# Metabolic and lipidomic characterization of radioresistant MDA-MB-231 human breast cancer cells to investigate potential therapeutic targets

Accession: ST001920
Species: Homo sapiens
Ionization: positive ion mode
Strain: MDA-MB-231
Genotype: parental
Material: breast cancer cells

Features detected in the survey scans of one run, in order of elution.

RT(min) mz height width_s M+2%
1.29 638.9 1.8e4 10 -
1.29 633.1 1.8e4 7 -
1.29 805.1 3.1e4 4 -
1.29 593.4 2.4e4 7 -
1.29 1168.3 2.3e4 7 -
1.29 774.6 2.2e4 10 -
1.29 504.6 1.8e4 5 -
1.29 1032.8 1.8e4 5 -
1.29 750.4 1.7e4 4 -
1.29 611.5 3.0e4 5 -
1.29 833.4 2.5e4 3 -
1.29 734.9 2.4e4 1 -
1.29 467.0 1.7e4 1 -
1.29 758.1 2.5e4 4 -
1.29 616.9 2.4e4 2 -
1.29 808.6 2.1e4 5 -
1.29 523.0 1.7e4 1 -
1.29 722.4 1.7e4 7 -
1.29 720.1 3.3e4 2 -
1.29 615.1 3.0e4 8 -
1.29 762.1 2.7e4 1 -
1.29 704.7 1.9e4 2 -
1.29 648.8 1.8e4 6 -
1.30 816.7 3.0e4 6 -
1.30 591.2 2.2e4 7 -
1.30 624.9 2.2e4 2 -
1.30 575.5 2.0e4 1 -
1.30 580.9 2.0e4 11 -
1.30 895.6 2.3e4 11 -
1.30 780.5 1.9e4 9 -
1.30 772.8 1.8e4 6 -
1.30 1168.6 1.7e4 1 -
1.30 1007.8 1.7e4 1 -
1.30 776.9 1.7e4 14 -
1.30 734.5 2.7e4 2 -
1.30 822.9 2.4e4 13 -
1.30 796.3 2.4e4 8 -
1.30 596.0 2.1e4 5 -
1.30 626.4 1.9e4 2 -
1.30 806.4 1.8e4 6 -
1.30 812.1 1.8e4 6 -
1.30 783.5 1.7e4 4 -
1.30 744.4 2.1e4 10 -
1.30 784.5 3.4e4 7 -
1.30 611.6 2.1e4 3 -
1.30 811.4 1.7e4 6 -
1.30 775.9 1.7e4 3 -
1.31 718.5 2.6e4 7 -
1.31 823.3 2.2e4 7 -
1.31 1036.0 2.2e4 5 -
1.31 607.5 2.1e4 9 -
1.31 773.4 1.9e4 9 -
1.31 643.2 1.7e4 8 -
1.31 1034.0 1.7e4 2 -
1.31 1071.9 2.0e4 8 -
1.31 614.4 2.0e4 12 -
1.31 606.4 1.7e4 10 -
1.31 1070.3 1.6e4 3 -
1.31 613.0 2.4e4 9 -
1.31 576.0 2.2e4 2 -
1.31 791.2 2.1e4 9 -
1.31 985.8 2.1e4 1 -
1.31 522.3 2.0e4 8 -
1.31 824.1 2.0e4 1 -
1.31 643.6 1.9e4 2 -
1.31 842.5 1.7e4 3 -
1.31 805.3 2.8e4 5 -
1.31 1034.6 2.6e4 1 -
1.31 585.1 2.4e4 3 -
1.31 825.6 2.0e4 1 -
1.31 639.7 2.0e4 7 -
1.31 794.4 2.0e4 6 -
1.31 533.2 1.9e4 4 -
1.31 797.0 1.7e4 2 -
1.32 789.6 2.6e4 3 -
1.32 607.5 2.0e4 2 -
1.32 612.2 2.3e4 7 -
1.32 835.0 2.2e4 9 -
1.32 633.0 1.9e4 6 -
1.32 1057.5 1.8e4 3 -
1.32 831.2 1.8e4 4 -
1.32 836.5 1.7e4 5 -
1.32 822.7 2.4e4 26 -
1.32 684.1 2.2e4 6 -
1.32 778.3 2.1e4 3 -
1.32 1062.5 1.7e4 1 -
1.32 599.0 1.7e4 9 -
1.32 640.3 1.6e4 5 -
1.32 1014.3 3.2e4 7 -
1.32 782.6 2.8e4 4 -
1.32 733.2 2.7e4 4 -
1.32 585.1 2.1e4 11 -
1.32 806.4 2.0e4 10 -
1.33 595.4 2.9e4 2 -
1.33 735.6 2.0e4 3 -
1.33 824.0 1.9e4 10 -
1.33 770.5 1.9e4 8 -
1.33 778.3 1.8e4 4 -
1.33 1039.3 1.7e4 2 -
1.33 532.1 3.0e4 4 -
1.33 784.2 2.8e4 3 -
1.33 896.7 2.2e4 2 -
1.33 576.9 2.1e4 2 -
1.33 616.8 1.9e4 3 -
1.33 849.0 1.7e4 1 -
1.33 748.5 2.2e4 4 -
1.33 812.5 2.2e4 4 -
1.33 835.4 2.0e4 7 -
1.33 591.6 2.0e4 5 -
1.33 792.4 2.5e4 10 -
1.33 592.1 2.3e4 3 -
1.33 808.5 2.1e4 5 -
1.33 823.1 2.0e4 1 -
1.33 795.6 1.9e4 4 -
1.33 706.4 1.9e4 5 -
1.33 744.5 1.8e4 7 -
1.33 1056.0 1.7e4 3 -
1.33 1009.3 3.3e4 5 -
1.33 759.8 3.3e4 2 -
1.33 774.8 2.9e4 5 -
1.33 579.9 2.6e4 1 -
1.33 704.4 1.8e4 6 -
1.34 762.7 2.6e4 2 -
1.34 834.2 2.5e4 3 -
1.34 944.2 1.8e4 4 -
1.34 634.1 1.7e4 1 -
1.34 615.2 2.7e4 6 -
1.34 625.1 2.5e4 6 -
1.34 833.1 2.4e4 6 -
1.34 708.0 1.9e4 2 -
1.34 1034.2 1.9e4 3 -
1.34 577.7 1.9e4 4 -
1.34 504.5 1.9e4 3 -
1.34 829.0 1.8e4 1 -
1.34 986.6 1.8e4 1 -
1.34 834.5 1.8e4 9 -
1.34 793.6 1.8e4 3 -
1.34 626.9 3.4e4 3 -
1.34 613.0 2.7e4 5 -
1.34 985.2 2.5e4 7 -
1.34 775.3 2.0e4 4 -
1.34 582.9 1.7e4 3 -
1.34 960.0 1.6e4 5 -
1.34 776.3 2.1e4 22 -
1.34 1041.2 1.7e4 5 -
1.34 639.5 1.7e4 12 -
1.34 1071.3 1.7e4 1 -
1.34 616.6 1.7e4 4 -
1.35 522.8 2.2e4 11 -
1.35 617.1 2.0e4 4 -
1.35 608.3 2.5e4 3 -
1.35 778.1 1.7e4 7 -
1.35 986.3 1.7e4 5 -
1.35 821.4 2.1e4 6 -
1.35 626.3 1.9e4 6 -
1.35 776.4 1.9e4 18 -
1.35 580.5 1.9e4 5 -
1.35 943.8 1.8e4 3 -
1.35 641.4 1.8e4 1 -
1.35 537.1 1.7e4 3 -
1.35 1014.6 3.4e4 3 -
1.35 578.9 3.0e4 4 -
1.35 811.4 2.9e4 2 -
1.35 762.4 2.9e4 15 -
1.35 782.6 2.6e4 3 -
1.35 775.0 2.4e4 6 -
1.35 687.1 1.7e4 8 -
1.35 1036.4 2.4e4 8 -
1.35 798.7 2.4e4 11 -
1.35 719.6 2.3e4 4 -
1.35 814.5 2.1e4 3 -
1.35 615.9 1.7e4 6 -
1.36 799.8 2.7e4 4 -
1.36 821.4 2.4e4 2 -
1.36 789.8 2.3e4 3 -
1.36 796.8 1.9e4 2 -
1.36 703.9 1.9e4 5 -
1.36 684.2 1.7e4 2 -
1.36 1042.4 2.9e4 2 -
1.36 508.5 2.7e4 2 -
1.36 626.9 2.7e4 6 -
1.36 985.4 2.6e4 9 -
1.36 595.8 2.4e4 10 -
1.36 763.6 1.9e4 10 -
1.36 622.7 1.8e4 10 -
1.36 718.5 2.8e4 4 -
1.36 508.7 2.8e4 7 -
1.36 706.5 2.4e4 5 -
1.36 641.2 2.2e4 17 -
1.36 784.1 2.1e4 2 -
1.36 504.6 1.9e4 6 -
1.36 1015.1 1.8e4 3 -
1.36 824.4 1.8e4 6 -
1.36 596.7 1.8e4 2 -
1.36 730.6 1.7e4 6 -
1.36 1070.8 1.6e4 5 -
1.36 759.0 3.1e4 5 -
1.36 733.5 2.7e4 4 -
1.36 747.5 2.0e4 5 -
1.36 777.0 2.0e4 6 -
